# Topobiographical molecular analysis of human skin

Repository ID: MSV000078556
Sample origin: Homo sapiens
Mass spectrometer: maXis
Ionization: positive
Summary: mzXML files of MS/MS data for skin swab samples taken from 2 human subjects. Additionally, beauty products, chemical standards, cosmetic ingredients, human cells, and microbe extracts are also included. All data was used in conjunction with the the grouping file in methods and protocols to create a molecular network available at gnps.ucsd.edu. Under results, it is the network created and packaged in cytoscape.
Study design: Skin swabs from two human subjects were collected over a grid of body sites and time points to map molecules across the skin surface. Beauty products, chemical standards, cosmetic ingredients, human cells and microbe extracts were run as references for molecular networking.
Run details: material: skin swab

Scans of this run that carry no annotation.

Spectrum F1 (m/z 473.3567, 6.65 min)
Mass               relative abundance
=====================================
470.3491           100
464.3169           97
461.8380           93
462.3391           76
470.8510           59
384.2368           52
373.2116           43
464.8163           33
163.0768           29
470.3918           27

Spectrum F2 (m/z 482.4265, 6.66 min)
Mass               relative abundance
=====================================
465.3781           100
283.1750           36
466.3810           20
133.0852           19
177.1129           17
221.1384           10
467.3831           9
239.1496           7
315.2890           7
271.2604           7

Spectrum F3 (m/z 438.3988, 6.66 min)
Mass               relative abundance
=====================================
421.3508           100
239.1500           60
422.3555           30
133.0871           21
221.1364           14
240.1524           11
183.2086           10
271.2631           9
177.1132           8
423.3620           7

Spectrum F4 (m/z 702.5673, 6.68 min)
Mass               relative abundance
=====================================
685.5078           100
605.4235           37
503.3042           27
686.5084           20
177.1126           19
365.1348           17
606.4328           16
221.1345           16
311.2520           15
133.0841           15

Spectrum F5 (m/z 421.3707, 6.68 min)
Mass               relative abundance
=====================================
407.3358           100
239.1494           34
133.0860           30
408.3367           14
177.1122           13
141.1642           8
127.1495           7
257.2506           7
213.2252           6
105.0721           6

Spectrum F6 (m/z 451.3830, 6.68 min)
Mass               relative abundance
=====================================
442.3027           100
442.8055           66
340.7114           44
439.8251           31
440.3198           29
351.2021           27
221.1428           25
199.1251           24
443.3065           24
448.3423           24

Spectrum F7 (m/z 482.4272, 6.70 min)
Mass               relative abundance
=====================================
465.3785           100
283.1764           31
466.3818           30
177.1129           15
133.0849           15
271.2614           6
467.3810           6
384.2342           6
316.2986           5
195.1154           5

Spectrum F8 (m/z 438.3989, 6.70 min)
Mass               relative abundance
=====================================
239.1492           100
421.3531           95
422.3566           30
133.0844           25
177.1112           16
240.1497           13
423.3618           8
221.1382           7
340.2076           6
125.0598           5

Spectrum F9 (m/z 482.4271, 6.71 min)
Mass               relative abundance
=====================================
465.3782           100
283.1758           45
466.3798           22
177.1122           13
133.0861           13
284.1793           9
183.2109           8
467.3817           7
271.2651           7
315.2913           5

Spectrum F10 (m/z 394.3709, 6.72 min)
Mass               relative abundance
=====================================
195.1232           100
377.3257           90
133.0864           32
378.3287           22
183.2126           13
177.1104           10
151.0959           8
196.1245           8
227.2385           8
113.1351           7

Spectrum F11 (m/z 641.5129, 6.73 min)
Mass               relative abundance
=====================================
325.1993           100
337.1050           73
133.0859           65
341.1707           49
177.1106           35
315.2880           29
326.1988           28
183.2114           26
271.2608           25
342.1743           23

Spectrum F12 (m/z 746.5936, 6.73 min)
Mass               relative abundance
=====================================
729.5370           100
730.5392           74
183.2098           50
177.1116           40
133.0863           37
547.3275           27
271.2615           24
649.4505           24
743.7278           24
354.2118           23

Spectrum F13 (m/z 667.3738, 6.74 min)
Mass               relative abundance
=====================================
365.1366           100
664.4671           83
325.1987           74
663.4667           55
665.4727           38
366.1421           33
326.2007           13
283.2647           9
391.1815           9
367.2074           8

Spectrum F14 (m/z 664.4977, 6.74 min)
Mass               relative abundance
=====================================
365.1355           100
325.1980           67
660.5174           26
326.2051           20
366.1408           18
661.4253           15
661.5185           12
163.0744           12
141.1098           11
217.1247           11

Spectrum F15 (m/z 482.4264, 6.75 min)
Mass               relative abundance
=====================================
465.3790           100
283.1751           72
466.3811           25
133.0870           20
284.1788           18
177.1120           16
221.1388           7
195.1211           5
239.1500           5
467.3851           5

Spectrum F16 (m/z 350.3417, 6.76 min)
Mass               relative abundance
=====================================
151.0971           100
333.2988           45
127.1471           15
310.1866           10
125.1332           10
111.1156           8
97.0999            8
152.1021           8
334.2990           8
164.9943           8

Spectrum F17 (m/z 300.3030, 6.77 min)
Mass               relative abundance
=====================================
257.2462           100
283.2633           93
258.2521           53
275.2564           31
239.2391           30
109.0983           27
189.1620           27
240.2425           25
95.0861            25
163.1456           25

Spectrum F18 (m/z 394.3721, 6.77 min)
Mass               relative abundance
=====================================
195.1238           100
377.3256           69
196.1254           21
133.0863           21
378.3297           17
177.1147           7
379.3333           5
178.1125           5
113.1331           4
151.0965           4

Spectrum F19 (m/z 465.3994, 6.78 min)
Mass               relative abundance
=====================================
283.1734           100
133.0855           47
177.1100           28
183.2065           21
284.1780           18
113.1345           15
221.1364           12
179.1263           11
125.9396           9
271.2632           9

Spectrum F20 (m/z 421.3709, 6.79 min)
Mass               relative abundance
=====================================
239.1494           100
133.0859           53
240.1522           18
177.1120           17
151.0983           16
113.1331           10
183.2116           10
195.1237           8
134.0891           7
127.1465           7

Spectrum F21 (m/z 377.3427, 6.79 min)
Mass               relative abundance
=====================================
195.1235           100
133.0862           14
196.1234           13
151.0972           12
177.1127           10
301.3012           7
113.1345           6
107.0738           6
127.1518           6
134.0871           6

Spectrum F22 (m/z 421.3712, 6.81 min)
Mass               relative abundance
=====================================
239.1493           100
177.1131           37
133.0855           29
217.0332           24
129.0186           23
259.1528           21
195.1211           20
185.0796           16
139.0040           13
365.1831           13

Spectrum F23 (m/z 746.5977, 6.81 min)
Mass               relative abundance
=====================================
729.5330           100
730.5340           45
315.2889           36
547.3279           23
183.2090           23
265.1651           18
177.1146           18
397.2447           18
744.1451           15
271.2679           14

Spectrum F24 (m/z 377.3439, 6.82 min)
Mass               relative abundance
=====================================
195.1227           100
133.0863           34
177.1113           10
151.0970           6
196.1269           6
127.1472           5
375.2952           5
157.0953           3
227.2330           3
107.0709           3

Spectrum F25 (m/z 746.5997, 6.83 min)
Mass               relative abundance
=====================================
133.0874           100
177.1123           67
729.5389           67
730.5385           57
271.2680           51
315.2845           42
209.1431           34
328.2007           34
731.5475           32
127.1495           29

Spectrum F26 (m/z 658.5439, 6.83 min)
Mass               relative abundance
=====================================
641.4827           100
642.4897           61
459.2801           37
133.0874           36
177.1114           32
315.2897           28
221.1373           22
309.1948           20
643.4839           15
271.2662           12

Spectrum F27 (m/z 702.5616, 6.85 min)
Mass               relative abundance
=====================================
685.5062           100
686.5129           46
133.0880           42
183.2137           24
355.2829           23
221.1383           20
365.1399           19
125.0954           18
271.2648           18
397.2459           17

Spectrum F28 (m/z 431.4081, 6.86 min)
Mass               relative abundance
=====================================
413.3766           100
395.3675           62
333.2995           52
414.3789           34
159.1177           23
396.3675           23
355.2848           20
133.0940           18
124.0856           18
334.3047           17

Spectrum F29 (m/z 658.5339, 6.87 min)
Mass               relative abundance
=====================================
641.4827           100
642.4854           56
459.2869           40
221.1390           27
460.2810           18
315.2953           16
133.0853           15
311.2552           14
643.4886           13
271.2641           12

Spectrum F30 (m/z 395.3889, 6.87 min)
Mass               relative abundance
=====================================
195.1227           100
377.3249           54
133.0872           29
378.3289           26
151.0950           13
255.2181           12
196.1304           11
183.2104           8
177.1144           8
363.7306           8

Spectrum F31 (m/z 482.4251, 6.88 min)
Mass               relative abundance
=====================================
283.1751           100
465.3787           90
177.1109           28
133.0867           26
466.3828           23
284.1767           17
183.2103           13
221.1371           8
315.2927           6
271.2649           6

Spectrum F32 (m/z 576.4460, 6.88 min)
Mass               relative abundance
=====================================
413.3777           100
414.3810           37
574.3768           32
337.1026           30
395.3647           22
315.2704           21
394.2112           19
159.1167           18
248.7959           18
283.2592           18

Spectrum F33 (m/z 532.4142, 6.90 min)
Mass               relative abundance
=====================================
529.3466           100
183.0940           65
196.1429           62
199.0943           60
217.1482           58
237.1536           58
141.1076           55
197.1270           55
204.0906           55
244.1298           55

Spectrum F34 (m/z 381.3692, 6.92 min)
Mass               relative abundance
=====================================
111.1156           100
145.1027           75
282.2519           75
159.1169           73
195.1210           69
247.2455           65
160.1264           56
334.8981           54
133.1033           52
117.0686           50

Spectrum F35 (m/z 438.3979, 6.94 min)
Mass               relative abundance
=====================================
239.1492           100
421.3525           88
133.0853           28
422.3561           28
240.1509           14
177.1118           11
183.2104           6
271.2635           5
221.1390           4
151.0959           4

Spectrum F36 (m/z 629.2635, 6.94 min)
Mass               relative abundance
=====================================
309.2726           100
428.3658           91
446.3756           88
261.1121           79
445.3755           76
96.0878            68
125.0531           65
136.9164           65
286.2003           65
620.9512           65

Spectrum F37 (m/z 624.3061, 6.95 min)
Mass               relative abundance
=====================================
163.0757           100
105.0331           24
221.1180           19
427.3575           16
369.1291           9
164.0779           8
445.3679           7
622.3688           7
255.2282           7
446.3724           7

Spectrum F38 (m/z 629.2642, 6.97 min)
Mass               relative abundance
=====================================
163.0767           100
261.1096           45
627.4583           45
309.2813           42
611.4724           40
164.0764           38
335.6989           37
413.3760           35
447.3816           33
216.1416           32

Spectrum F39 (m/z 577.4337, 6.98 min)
Mass               relative abundance
=====================================
397.3469           100
575.4106           44
398.3508           30
399.3559           14
415.3543           9
575.3547           9
303.1811           8
495.3651           8
397.4312           7
94.0620            6

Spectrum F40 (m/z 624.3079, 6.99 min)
Mass               relative abundance
=====================================
163.0753           100
105.0345           32
164.0783           27
369.1339           20
221.1180           15
239.1327           8
429.1858           8
222.1248           7
370.1383           6
107.0850           6

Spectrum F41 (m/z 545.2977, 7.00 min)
Mass               relative abundance
=====================================
363.1811           100
382.2133           90
466.4125           87
524.2380           87
513.2617           83
543.3597           80
299.2686           77
333.2411           77
492.3703           73
377.2599           70

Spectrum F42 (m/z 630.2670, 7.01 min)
Mass               relative abundance
=====================================
189.0184           100
622.9263           90
261.1087           88
412.3648           85
597.4568           76
241.0550           66
305.1580           66
327.7616           63
105.0701           56
122.0653           56

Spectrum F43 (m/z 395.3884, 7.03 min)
Mass               relative abundance
=====================================
377.3252           100
195.1225           72
378.3304           35
105.0683           27
145.1024           25
157.1023           22
133.1025           21
177.1122           21
129.0701           20
159.1163           19

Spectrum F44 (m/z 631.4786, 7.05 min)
Mass               relative abundance
=====================================
629.2358           100
409.1237           49
261.1117           44
507.1975           20
410.1305           14
629.4276           13
615.4296           11
168.1041           9
333.2228           8
377.2232           8

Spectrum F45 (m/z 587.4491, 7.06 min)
Mass               relative abundance
=====================================
133.0831           100
578.9099           86
579.4041           86
177.1143           79
579.9108           79
507.2704           67
295.6886           62
269.1079           60
113.1302           57
480.7982           57

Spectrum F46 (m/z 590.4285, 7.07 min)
Mass               relative abundance
=====================================
587.9260           100
587.4224           58
588.4271           39
579.4172           27
411.3639           22
578.9069           20
133.0843           20
337.1018           16
509.4008           10
579.9103           9

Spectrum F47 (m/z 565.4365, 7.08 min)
Mass               relative abundance
=====================================
556.8963           100
487.3614           77
557.4004           73
559.3738           42
177.1107           38
482.4058           31
133.0845           31
465.3781           27
560.8869           26
458.7935           24

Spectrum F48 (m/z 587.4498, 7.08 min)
Mass               relative abundance
=====================================
579.4124           100
581.3959           63
581.8871           62
584.4797           51
585.4609           51
311.2555           44
578.9080           39
365.1366           37
509.4186           35
531.6014           34

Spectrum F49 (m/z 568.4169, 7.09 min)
Mass               relative abundance
=====================================
565.9125           100
565.4073           76
566.4163           37
556.8953           35
487.3593           27
557.4082           25
133.0860           18
177.1139           16
558.3952           15
559.3793           14

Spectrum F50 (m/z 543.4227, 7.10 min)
Mass               relative abundance
=====================================
534.8829           100
535.3884           81
537.3622           41
133.0864           34
537.8599           29
509.9924           18
439.2582           13
535.8857           13
313.2758           12
405.7623           12

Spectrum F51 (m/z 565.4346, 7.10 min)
Mass               relative abundance
=====================================
557.4058           100
559.3765           70
556.8975           60
177.1133           54
333.1891           51
133.0867           47
350.2718           36
113.1367           34
127.1475           34
141.1666           34

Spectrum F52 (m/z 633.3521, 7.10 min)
Mass               relative abundance
=====================================
513.3751           100
142.9394           35
514.3760           32
631.4111           28
222.0834           24
107.0830           22
170.0623           22
172.8807           22
177.0885           22
548.2183           22

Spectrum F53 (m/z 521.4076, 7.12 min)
Mass               relative abundance
=====================================
512.8730           100
513.3730           52
515.3511           30
133.0854           20
515.8484           16
513.8740           13
177.1120           9
415.2621           6
406.7531           6
406.2489           6

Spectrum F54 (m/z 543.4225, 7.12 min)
Mass               relative abundance
=====================================
534.8849           100
537.3630           51
535.3899           47
540.3993           43
177.1063           38
541.4135           34
510.5030           33
133.0854           31
483.3785           30
535.8943           30

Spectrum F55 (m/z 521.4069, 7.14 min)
Mass               relative abundance
=====================================
512.8703           100
513.3716           42
133.0849           21
515.3527           20
513.8773           20
320.7484           13
515.8510           13
146.0973           12
188.1049           12
265.1746           11

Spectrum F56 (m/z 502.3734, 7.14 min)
Mass               relative abundance
=====================================
490.8560           100
499.3712           98
493.3365           89
499.8725           75
491.3587           70
491.8594           40
500.3774           34
493.8386           33
133.0854           30
494.3353           25

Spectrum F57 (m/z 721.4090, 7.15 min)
Mass               relative abundance
=====================================
601.4257           100
602.4415           74
239.0805           42
365.1399           42
621.4410           36
719.4368           34
551.3977           30
717.4194           30
197.1160           29
155.0686           28

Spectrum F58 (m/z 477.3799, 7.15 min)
Mass               relative abundance
=====================================
468.8448           100
469.3466           67
471.3218           62
469.8470           31
471.8265           22
370.7350           11
472.3257           10
133.0855           8
362.2215           6
177.1101           6

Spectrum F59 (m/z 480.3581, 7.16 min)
Mass               relative abundance
=====================================
471.3210           100
468.8434           66
469.3465           53
471.8249           43
477.3552           41
133.0863           30
469.8492           27
373.2094           27
477.8590           24
478.3627           19

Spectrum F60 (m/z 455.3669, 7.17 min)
Mass               relative abundance
=====================================
446.8317           100
449.3096           60
447.3339           40
449.8092           35
447.8335           17
438.3143           10
340.2100           9
351.2016           9
327.7623           9
348.7178           9

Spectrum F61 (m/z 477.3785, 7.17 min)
Mass               relative abundance
=====================================
468.8464           100
469.3454           98
469.8490           23
460.3311           20
471.8174           19
289.1713           17
362.7263           17
471.3264           17
329.3040           14
373.2152           14

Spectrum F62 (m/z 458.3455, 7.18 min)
Mass               relative abundance
=====================================
449.3092           100
447.3326           55
449.8119           53
351.1995           40
446.8326           35
450.3128           21
455.8461           20
133.0873           19
340.2084           18
447.8329           18

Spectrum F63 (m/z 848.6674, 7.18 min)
Mass               relative abundance
=====================================
751.5259           100
831.6049           56
353.2372           35
832.5978           34
833.6080           32
747.5666           29
388.0110           27
285.2795           25
834.6000           25
133.0854           24

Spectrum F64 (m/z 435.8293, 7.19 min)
Mass               relative abundance
=====================================
427.2963           100
417.3353           45
427.7972           45
424.8175           41
425.3171           38
399.3257           27
428.2964           27
329.1881           22
418.3365           20
329.6844           18

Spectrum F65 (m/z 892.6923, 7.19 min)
Mass               relative abundance
=====================================
795.5458           100
427.1993           74
532.3356           70
875.6268           68
457.3387           64
777.5249           62
353.2213           57
796.5347           57
177.1203           49
184.0640           49

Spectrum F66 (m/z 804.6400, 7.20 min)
Mass               relative abundance
=====================================
787.5798           100
788.5801           98
177.1095           68
221.1393           54
707.4902           44
405.2320           37
427.2122           37
406.2391           35
555.9402           34
591.3530           33

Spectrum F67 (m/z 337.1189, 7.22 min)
Mass               relative abundance
=====================================
309.1513           100
326.1943           100
131.0917           91
175.1414           87
250.0648           87
95.0849            83
159.0251           83
317.2791           83
335.2294           83

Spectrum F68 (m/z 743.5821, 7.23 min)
Mass               relative abundance
=====================================
177.1113           100
221.1372           73
285.2791           59
133.0867           55
397.2495           49
329.3098           46
265.1659           41
441.2621           31
241.2472           29
178.1165           26

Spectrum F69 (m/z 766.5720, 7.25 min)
Mass               relative abundance
=====================================
763.5822           100
762.5990           83
429.3845           65
211.1289           56
745.5651           50
279.1175           48
231.1937           46
325.2110           46
603.5125           46
401.1816           44

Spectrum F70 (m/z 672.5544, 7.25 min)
Mass               relative abundance
=====================================
655.4960           100
656.5013           59
309.1898           34
329.3079           32
285.2767           31
221.1381           30
177.1133           26
133.0854           23
265.1627           17
87.0443            15

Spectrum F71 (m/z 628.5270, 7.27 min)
Mass               relative abundance
=====================================
611.4703           100
177.1103           36
612.4768           34
395.3611           24
133.0856           22
415.2497           22
329.3059           18
613.4814           18
327.2004           17
567.4342           16

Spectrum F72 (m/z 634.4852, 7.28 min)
Mass               relative abundance
=====================================
254.1718           100
614.4916           97
629.4174           94
615.4252           78
95.0888            75
227.1410           75
330.1851           75
421.0420           75
459.1505           75
178.1273           72

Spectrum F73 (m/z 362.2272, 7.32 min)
Mass               relative abundance
=====================================
250.0863           100
232.0742           65
163.0758           56
105.0332           36
203.0726           25
204.0806           20
176.0623           12
177.0686           11
251.0889           11
202.0685           9

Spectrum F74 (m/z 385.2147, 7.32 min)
Mass               relative abundance
=====================================
383.2780           100
272.0668           66
302.0404           41
273.0690           33
173.9856           25
280.0264           25
323.2601           25
253.0984           24
360.0659           23
303.0502           22

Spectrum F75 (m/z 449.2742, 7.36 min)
Mass               relative abundance
=====================================
435.3697           100
369.2986           61
239.1492           31
133.0870           18
370.2967           17
177.1116           11
436.3721           8
285.2816           7
151.0979           5
195.1236           5

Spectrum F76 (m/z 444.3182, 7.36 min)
Mass               relative abundance
=====================================
347.3158           100
151.0953           20
348.3179           20
425.3420           9
133.0869           9
318.2787           8
116.0653           7
442.3426           7
206.1039           7
296.2989           7

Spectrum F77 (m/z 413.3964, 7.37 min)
Mass               relative abundance
=====================================
395.3675           100
396.3756           88
397.3524           53
145.1024           46
341.3214           46
199.1506           41
160.1176           36
97.0667            34
325.2256           34
147.1171           33

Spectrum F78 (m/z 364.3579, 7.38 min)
Mass               relative abundance
=====================================
151.0973           100
347.3150           65
152.1011           30
133.0834           26
348.3208           15
131.0712           12
175.1519           12
107.0706           11
111.1177           10
163.0766           10

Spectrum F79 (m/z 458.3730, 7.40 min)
Mass               relative abundance
=====================================
442.3539           100
133.1071           90
135.1148           77
231.1757           77
115.0863           74
399.3242           74
191.8949           71
407.3257           71
439.3166           68
178.1696           65

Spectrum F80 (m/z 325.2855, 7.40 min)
Mass               relative abundance
=====================================
285.2805           100
286.2798           25
267.2686           19
123.1242           17
175.1493           14
187.1680           14
97.0996            13
127.1496           13
215.1957           12
284.2663           12

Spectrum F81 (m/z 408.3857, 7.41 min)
Mass               relative abundance
=====================================
391.3413           100
195.1221           38
133.0862           17
251.0459           17
392.3442           11
285.2725           8
393.3444           8
151.0992           7
286.2824           7
177.1119           6

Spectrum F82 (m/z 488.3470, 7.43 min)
Mass               relative abundance
=====================================
391.3416           100
392.3494           25
195.1244           17
408.3631           12
451.3154           11
196.1235           9
224.0878           8
177.1148           7
228.9291           7
327.2919           7

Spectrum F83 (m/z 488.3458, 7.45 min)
Mass               relative abundance
=====================================
391.3424           100
392.3448           22
408.3641           14
313.2736           10
445.1725           7
133.0874           6
217.1163           6
370.2307           6
470.3712           5
275.0833           5

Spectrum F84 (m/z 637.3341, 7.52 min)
Mass               relative abundance
=====================================
337.0283           100
147.1168           69
582.2412           49
581.2381           43
260.9976           34
583.2479           33
239.0476           32
393.0827           32
295.1182           23
268.2739           22

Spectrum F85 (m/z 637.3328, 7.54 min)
Mass               relative abundance
=====================================
581.2399           100
147.1144           86
337.0251           63
283.2591           60
582.2481           52
227.0448           47
164.0229           40
266.9761           40
380.1794           38
102.0716           36

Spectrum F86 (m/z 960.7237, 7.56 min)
Mass               relative abundance
=====================================
309.2766           100
310.2806           43
560.2892           16
559.2968           14
217.0927           11
365.1466           11
944.6682           11
113.0627           11
335.2149           11
254.9839           10

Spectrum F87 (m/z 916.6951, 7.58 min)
Mass               relative abundance
=====================================
309.2782           100
677.9760           88
789.9861           66
565.9637           64
321.9281           55
453.9504           49
433.9467           30
310.2826           29
899.6241           28
678.9609           27

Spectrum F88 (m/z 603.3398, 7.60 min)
Mass               relative abundance
=====================================
329.2151           100
225.0949           85
358.7769           85
479.3982           85
524.4431           85
479.3282           82
483.3655           82
128.0862           79
578.9179           76
177.1151           74

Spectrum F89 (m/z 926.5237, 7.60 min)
Mass               relative abundance
=====================================
923.0142           100
922.0098           81
924.0141           34
677.9733           24
135.0820           15
191.1091           14
678.9761           14
321.9304           12
565.9554           11
433.9432           11

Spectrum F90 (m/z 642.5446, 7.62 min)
Mass               relative abundance
=====================================
636.9489           100
637.4564           87
625.4829           77
177.1096           63
527.3911           60
141.1100           56
640.3901           49
561.3751           47
299.2990           43
626.4876           43

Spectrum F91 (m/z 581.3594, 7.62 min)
Mass               relative abundance
=====================================
501.3750           100
283.2640           31
502.3804           25
503.3869           11
565.4269           9
411.1909           7
284.2698           7
566.4294           6
109.9785           6
324.1543           6

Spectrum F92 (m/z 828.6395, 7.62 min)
Mass               relative abundance
=====================================
309.2782           100
310.2847           32
811.5750           21
133.0866           15
596.3309           13
812.5710           12
95.0907            9
135.1137           9
471.3510           9
326.2697           8

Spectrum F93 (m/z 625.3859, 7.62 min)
Mass               relative abundance
=====================================
545.4012           100
546.4043           28
547.4083           16
614.9368           7
501.3768           6
623.3911           5
177.1113           4
317.7128           4
625.3783           4
295.2209           4

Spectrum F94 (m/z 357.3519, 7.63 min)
Mass               relative abundance
=====================================
163.0759           100
321.3141           65
209.1893           38
303.3040           37
181.1585           23
139.1101           22
163.1469           21
177.1644           18
191.1803           17
105.0342           17

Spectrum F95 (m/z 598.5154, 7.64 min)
Mass               relative abundance
=====================================
581.4664           100
582.4633           54
301.2133           39
371.2266           30
299.3008           26
177.1133           21
583.4632           20
584.4107           14
178.1177           13
163.1482           13

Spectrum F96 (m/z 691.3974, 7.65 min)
Mass               relative abundance
=====================================
571.4187           100
572.4229           43
611.4796           25
265.1031           22
433.3405           22
589.4251           22
590.4310           22
591.4377           22
142.9393           19
689.4365           18

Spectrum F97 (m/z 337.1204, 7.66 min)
Mass               relative abundance
=====================================
331.2155           100
332.2185           56
187.0158           42
257.2972           40
335.1322           40
219.1128           38
239.2404           38
185.0850           37
313.2106           33
335.2220           33

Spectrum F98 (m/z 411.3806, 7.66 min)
Mass               relative abundance
=====================================
123.0515           100
397.1779           91
117.0720           78
409.2977           75
118.0874           72
248.1695           72
121.1009           69
159.0828           69
191.0697           69
239.2066           69

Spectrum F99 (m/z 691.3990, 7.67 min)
Mass               relative abundance
=====================================
571.4185           100
572.4209           49
590.4287           34
589.4286           28
239.0904           25
591.4388           23
611.4044           22
283.1143           17
327.1358           16
484.3713           16

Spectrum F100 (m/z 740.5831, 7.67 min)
Mass               relative abundance
=====================================
309.2795           100
723.5183           35
737.3895           33
310.2842           23
173.1534           18
616.4496           18
736.4029           18
724.5217           14
166.1431           13
617.4530           13
